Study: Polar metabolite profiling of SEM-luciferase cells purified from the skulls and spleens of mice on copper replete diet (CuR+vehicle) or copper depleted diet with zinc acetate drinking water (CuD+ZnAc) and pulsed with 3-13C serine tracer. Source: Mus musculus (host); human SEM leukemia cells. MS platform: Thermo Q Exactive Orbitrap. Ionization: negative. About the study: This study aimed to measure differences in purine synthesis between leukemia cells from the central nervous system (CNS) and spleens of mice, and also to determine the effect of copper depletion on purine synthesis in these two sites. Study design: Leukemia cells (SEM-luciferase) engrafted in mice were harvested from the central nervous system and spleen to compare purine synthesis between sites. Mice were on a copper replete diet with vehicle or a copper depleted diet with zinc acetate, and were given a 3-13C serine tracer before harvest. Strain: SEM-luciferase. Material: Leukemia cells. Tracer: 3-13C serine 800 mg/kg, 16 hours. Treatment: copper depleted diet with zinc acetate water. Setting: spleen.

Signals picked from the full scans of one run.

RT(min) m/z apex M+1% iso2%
7.71 318.053 4.9e5 - -
7.73 390.038 1.3e6 - -
7.73 124.988 1.3e6 - -
7.73 200.021 6.5e5 - -
7.73 245.007 6.1e5 - -
7.73 269.015 5.9e5 - -
7.73 161.036 5.3e5 - -
7.73 201.052 5.2e5 - -
7.75 174.961 2.1e6 - -
7.75 195.051 2.1e6 - -
7.75 391.090 1.5e6 - -
7.75 215.057 1.3e6 - -
7.75 125.025 1.3e6 - -
7.75 409.100 8.1e5 - -
7.75 201.018 8.0e5 - -
7.75 562.955 7.6e5 - -
7.75 392.038 6.1e5 - -
7.75 200.025 5.2e5 - -
7.75 363.095 4.3e5 - -
7.77 175.038 1.5e6 - -
7.77 383.048 1.2e6 - -
7.77 578.950 1.2e6 - -
7.77 116.983 1.1e6 - -
7.77 233.067 9.0e5 - -
7.77 308.068 8.1e5 - -
7.77 286.001 6.3e5 - -
7.77 349.999 6.2e5 - -
7.77 586.994 5.3e5 - -
7.77 336.063 4.8e5 - -
7.77 333.019 4.2e5 - -
7.79 321.047 3.3e6 13 -
7.79 357.069 2.6e6 - -
7.79 348.063 2.6e6 - -
7.79 337.059 2.1e6 - -
7.79 364.058 1.8e6 - -
7.79 175.086 1.8e6 - -
7.79 235.046 8.5e5 - -
7.79 155.035 8.3e5 - -
7.79 451.091 3.4e5 - -
7.81 213.982 3.0e6 - -
7.81 309.064 2.9e6 - -
7.81 165.048 1.4e6 - -
7.81 165.034 1.3e6 - -
7.81 353.055 1.2e6 - -
7.81 422.145 8.2e5 - -
7.81 143.035 7.3e5 - -
7.81 335.027 6.5e5 - -
7.81 353.072 6.5e5 - -
7.81 291.073 5.2e5 - -
7.81 295.886 4.7e5 - -
7.81 262.065 4.7e5 - -
7.81 336.073 4.1e5 - -
7.81 148.994 3.7e5 - -
7.81 499.096 3.2e5 - -
7.81 128.983 2.7e5 - -
7.83 223.000 1.9e6 - -
7.83 432.129 6.8e5 - -
7.83 224.997 6.7e5 - -
7.83 181.992 5.6e5 - -
7.83 394.993 5.1e5 - -
7.83 136.863 4.2e5 - -
7.83 356.058 4.0e5 - -
7.84 383.065 8.4e5 - -
7.84 229.036 3.8e5 - -
7.84 382.066 2.6e5 - -
7.84 382.081 2.1e5 - -
7.86 169.014 3.1e6 - -
7.86 332.077 2.2e6 15 -
7.86 363.056 1.5e6 - -
7.86 402.015 1.1e6 - -
7.86 291.969 9.4e5 - -
7.86 324.066 9.0e5 - -
7.86 171.007 8.8e5 - -
7.86 318.097 8.1e5 - -
7.86 266.061 4.4e5 - -
7.86 246.043 4.1e5 - -
7.86 160.025 4.0e5 - -
7.86 439.091 3.7e5 - -
7.86 335.953 3.4e5 - -
7.86 284.023 2.5e5 - -
7.88 85.005 4.3e5 - -
7.88 172.025 4.1e5 - -
7.88 448.021 3.9e5 - -
7.88 177.041 3.2e5 - -
7.88 189.041 3.0e5 - -
7.88 327.181 2.7e5 - -
7.88 280.974 2.6e5 - -
7.88 118.015 2.5e5 - -
7.90 151.004 1.7e6 - -
7.90 212.003 1.7e6 - -
7.90 333.069 7.2e5 - -
7.90 136.004 4.5e5 - -
7.90 166.015 4.0e5 - -
7.90 116.036 3.3e5 - -
7.90 366.971 2.9e5 - -
7.90 96.978 2.9e5 - -
7.90 132.031 2.8e5 - -
7.90 131.024 2.6e5 - -
7.92 563.951 3.2e6 25 14
7.92 218.031 2.1e6 - -
7.92 432.026 1.7e6 22 -
7.92 272.089 1.6e6 - -
7.92 138.015 6.3e5 - -
7.92 100.004 5.2e5 - -
7.92 92.048 5.1e5 - -
7.92 137.007 4.8e5 - -
7.92 165.002 4.4e5 - -
7.92 166.999 4.2e5 - -
7.92 495.081 4.1e5 - -
7.92 121.012 4.0e5 - -
7.92 297.883 3.6e5 - -
7.92 430.010 3.4e5 - -
7.92 453.090 3.3e5 - -
7.92 167.005 3.2e5 - -
7.92 379.090 2.5e5 - -
7.92 307.067 2.3e5 - -
7.94 88.041 2.6e6 - -
7.94 281.471 1.5e6 21 -
7.94 242.177 7.4e5 - -
7.94 419.065 6.6e5 - -
7.94 320.965 6.5e5 - -
7.94 185.987 5.7e5 - -
7.94 183.013 4.8e5 - -
7.94 74.962 3.2e5 - -
7.94 304.062 2.9e5 - -
7.94 307.049 2.8e5 - -
7.94 74.025 2.8e5 - -
7.94 294.180 2.6e5 - -
7.94 155.018 2.5e5 - -
7.94 184.992 2.4e5 - -
7.96 383.987 1.6e6 27 -
7.96 148.034 9.2e5 - -
7.96 319.068 3.4e5 - -
7.96 109.041 3.2e5 - -
7.96 138.002 3.1e5 - -
7.98 303.466 2.4e6 - -
7.98 350.976 1.4e6 - -
7.98 283.265 1.3e6 31 -
7.98 335.063 1.1e6 - -
7.98 461.076 9.9e5 - -
7.98 135.945 9.2e5 - -
7.98 275.093 6.9e5 - -
7.98 295.068 5.9e5 - -
7.98 233.031 5.8e5 - -
7.98 212.076 5.5e5 - -
7.98 123.009 4.4e5 - -
7.98 174.993 3.7e5 - -
7.98 151.994 2.8e5 - -
7.98 107.992 2.5e5 - -
8.00 203.020 2.3e6 - -
8.00 331.050 1.0e6 - -
8.00 127.999 9.1e5 - -
8.00 166.055 8.8e5 - -
8.00 76.970 6.9e5 - -
8.00 226.019 5.3e5 - -
8.00 110.025 5.1e5 - -
8.00 100.987 3.8e5 - -
8.00 260.993 3.7e5 - -
8.00 274.972 3.7e5 - -
8.00 135.971 3.1e5 - -
8.02 80.965 1.6e6 - -
8.02 122.991 1.1e6 - -
8.02 336.328 9.6e5 - -
8.02 121.030 6.4e5 - -
8.02 199.991 6.1e5 - -
8.02 176.020 4.5e5 - -
8.02 126.020 3.7e5 - -
8.02 129.031 3.5e5 - -
8.02 108.000 3.4e5 - -
8.02 84.009 2.9e5 - -
8.02 86.025 2.7e5 - -
8.04 347.044 1.4e6 - -
8.04 263.041 7.8e5 - -
8.04 216.015 6.9e5 - -
8.04 141.020 4.8e5 - -
8.06 255.233 2.3e6 - -
8.06 365.037 2.3e6 - -
8.06 145.062 2.0e6 - -
8.06 138.986 1.8e6 - -
8.06 429.049 1.8e6 - -
8.06 421.063 1.7e6 - -
8.06 110.991 1.7e6 - -
8.06 522.089 1.7e6 - -
8.06 449.076 8.1e5 - -
8.06 251.078 7.8e5 - -
8.07 570.998 3.4e6 - -
8.07 393.049 3.1e6 - -
8.07 607.940 2.6e6 45 -
8.07 389.035 2.5e6 42 -
8.07 152.990 2.1e6 - -
8.07 372.032 2.0e6 - -
8.07 259.985 1.8e6 - -
8.07 259.978 1.7e6 - -
8.07 408.060 1.0e6 - -
8.07 165.020 7.5e5 - -
8.09 117.020 2.2e6 - -
8.09 258.986 1.5e6 - -
8.11 86.001 2.1e6 - -
8.11 102.020 9.2e5 - -
8.21 351.080 3.3e6 - -
8.21 515.233 2.0e6 - -
8.23 406.010 2.8e6 - -
8.25 393.014 2.5e6 - -
8.30 72.993 2.1e6 - -
8.32 73.030 2.1e6 - -
8.34 91.717 2.6e6 - -
8.36 131.035 2.3e6 - -
8.38 119.035 1.7e6 - -
8.40 375.004 3.1e6 - -
8.40 117.008 2.6e6 - -
8.42 174.976 2.4e6 - -
8.44 210.983 2.7e6 - -
8.48 253.003 3.4e6 - -
8.48 72.993 1.4e6 - -
8.57 571.055 2.8e6 - -
8.59 409.100 1.7e6 - -
8.59 245.031 1.3e6 - -
8.61 175.051 2.6e6 - -
8.61 199.991 1.8e6 - -
8.61 175.056 1.7e6 - -
8.61 515.233 1.6e6 - -
8.61 139.004 1.5e6 - -
8.63 259.985 1.6e6 - -
8.65 323.063 3.2e6 - -
8.65 681.099 2.9e6 - -
8.65 391.089 1.7e6 - -
8.65 297.154 1.5e6 - -
8.65 326.189 1.4e6 - -
8.65 228.024 8.3e5 - -
8.67 229.977 2.8e6 - -
8.67 102.056 2.5e6 - -
8.67 487.202 2.4e6 - -
8.67 723.174 1.9e6 - -
8.67 247.047 1.9e6 - -
8.67 258.986 1.8e6 - -
8.67 344.007 1.7e6 - -
8.67 534.123 1.5e6 - -
8.69 491.084 1.9e6 - -
8.69 262.018 1.4e6 - -
8.69 307.990 9.4e5 - -
8.69 437.021 7.9e5 - -
8.69 825.130 7.6e5 - -
8.71 570.999 3.3e6 22 -
8.71 152.060 3.3e6 - -
8.71 80.965 2.1e6 - -
8.71 190.036 1.4e6 - -
8.71 256.056 1.2e6 - -
8.71 344.061 1.0e6 - -
8.71 111.020 8.5e5 - -
8.71 253.032 7.4e5 - -
8.73 305.052 3.2e6 - -
8.73 321.047 2.7e6 - -
8.73 461.076 1.8e6 - -
8.73 197.978 1.5e6 - -
8.73 154.015 1.4e6 - -
8.73 335.036 1.3e6 - -
8.73 201.021 1.3e6 - -
8.73 353.010 1.3e6 - -
8.73 287.042 1.2e6 - -
8.73 212.066 1.1e6 - -
8.73 268.056 9.3e5 - -
8.73 123.902 7.8e5 - -
8.73 551.071 6.6e5 - -
8.73 303.037 6.2e5 - -
8.74 361.049 1.3e6 - -
8.74 327.034 1.2e6 - -
8.74 350.976 1.1e6 - -
8.74 125.995 7.2e5 - -
8.74 460.080 7.1e5 - -
8.74 145.051 6.7e5 - -
8.76 105.019 2.9e6 - -
8.76 138.986 2.4e6 - -
8.76 340.062 7.9e5 - -
8.76 108.043 7.4e5 - -
8.76 259.046 7.0e5 - -
8.76 523.076 6.7e5 - -
8.76 166.055 5.7e5 - -
8.78 390.082 2.7e6 - -
8.78 171.030 8.9e5 - -
8.78 129.039 7.8e5 - -
8.78 340.205 7.7e5 - -
8.78 407.046 7.0e5 - -
8.78 272.089 6.7e5 - -
8.80 116.983 9.0e5 - -
8.80 152.036 6.4e5 - -
8.80 225.041 6.0e5 - -
8.80 467.087 4.5e5 - -
8.80 102.028 3.6e5 - -
8.82 74.025 9.2e5 - -
8.82 205.160 8.6e5 - -
8.82 160.062 7.5e5 - -
8.82 104.035 7.1e5 - -
8.82 107.992 5.2e5 - -
8.82 345.046 4.7e5 - -
8.84 226.019 1.8e6 - -
8.84 157.124 1.0e6 - -
8.84 394.053 8.3e5 - -
8.84 335.063 6.0e5 - -
8.84 261.073 5.8e5 - -
8.84 489.070 5.8e5 - -
8.86 330.045 1.4e6 - -
8.86 431.078 6.2e5 - -
8.86 91.717 5.6e5 - -
8.86 114.020 4.3e5 - -
8.88 183.971 1.5e6 - -
8.88 397.965 8.6e5 - -
8.88 366.069 7.3e5 - -
8.88 131.083 6.7e5 - -
8.90 261.062 1.5e6 - -
8.90 177.041 5.6e5 - -
8.90 182.059 5.2e5 - -
8.90 319.049 4.0e5 - -
8.90 183.013 3.9e5 - -
8.92 137.941 5.8e5 - -
8.94 152.989 2.3e6 - -
8.94 242.177 8.2e5 - -
8.94 88.041 7.1e5 - -
8.94 321.002 6.8e5 - -
8.94 137.025 5.4e5 - -
8.94 475.068 4.6e5 - -
8.94 229.036 4.6e5 - -
8.95 227.961 1.9e6 - -
8.95 295.886 1.3e6 - -
8.95 194.992 7.1e5 - -
8.95 345.059 4.1e5 - -
8.95 235.046 4.0e5 - -
8.95 276.037 3.9e5 - -
8.95 127.001 3.2e5 - -
8.97 251.024 1.6e6 - -
8.97 525.038 1.3e6 - -
8.97 159.030 1.3e6 - -
8.97 205.036 1.2e6 - -
8.97 252.526 7.2e5 - -
8.97 173.046 4.7e5 - -
8.97 183.030 4.0e5 - -
8.97 393.069 2.8e5 - -
8.99 389.035 1.8e6 - -
8.99 127.999 1.7e6 - -
8.99 278.999 1.3e6 - -
8.99 315.042 1.2e6 - -
8.99 453.090 1.1e6 - -
8.99 135.945 1.0e6 - -
8.99 361.023 7.5e5 - -
8.99 207.030 6.0e5 - -
8.99 114.056 4.7e5 - -
8.99 528.042 4.6e5 - -
8.99 166.023 4.1e5 - -
8.99 219.035 3.6e5 - -
8.99 100.004 3.1e5 - -
9.01 392.053 1.2e6 - -
9.01 297.884 8.8e5 - -
9.01 170.010 6.4e5 - -
9.01 471.027 6.0e5 - -
9.01 477.071 5.3e5 - -
9.01 244.060 4.3e5 - -
9.01 223.025 3.6e5 - -
9.01 219.015 3.1e5 - -
9.01 374.054 2.9e5 - -
9.01 327.181 2.6e5 - -
9.03 336.328 9.3e5 - -
9.03 405.069 6.0e5 - -
9.03 382.966 5.0e5 - -
9.03 553.009 4.3e5 - -
9.03 409.009 4.0e5 - -
9.03 859.063 3.6e5 - -
9.03 395.085 3.5e5 - -
9.03 289.022 3.4e5 - -
9.03 860.067 3.4e5 - -
9.03 124.041 2.5e5 - -
9.05 551.012 8.7e5 - -
9.05 178.993 5.8e5 - -
9.05 228.052 5.0e5 - -
9.05 405.009 4.1e5 - -
9.05 287.041 4.0e5 - -
9.05 189.052 3.7e5 - -
9.05 115.040 3.2e5 - -
9.05 453.016 2.8e5 - -
9.07 197.978 1.4e6 - -
9.07 331.049 6.0e5 - -
9.07 712.999 4.2e5 - -
9.07 198.061 3.3e5 - -
9.07 410.104 2.6e5 - -
9.07 335.017 2.3e5 - -
9.09 374.980 1.8e6 18 62
9.09 312.173 1.0e6 - -
9.09 707.006 8.8e5 - -
9.09 709.003 8.2e5 52 97
9.09 857.064 4.1e5 - -
9.09 555.009 3.0e5 - -
9.09 494.084 2.7e5 - -
9.09 281.250 2.5e5 - -
9.09 167.035 2.5e5 - -
9.09 94.030 2.4e5 - -
9.11 161.046 5.3e5 - -
9.13 249.062 1.3e6 - -
9.13 495.081 8.5e5 - -
9.13 351.094 3.9e5 - -
9.13 335.044 3.7e5 - -
9.13 144.031 3.7e5 - -
9.13 243.052 3.5e5 - -
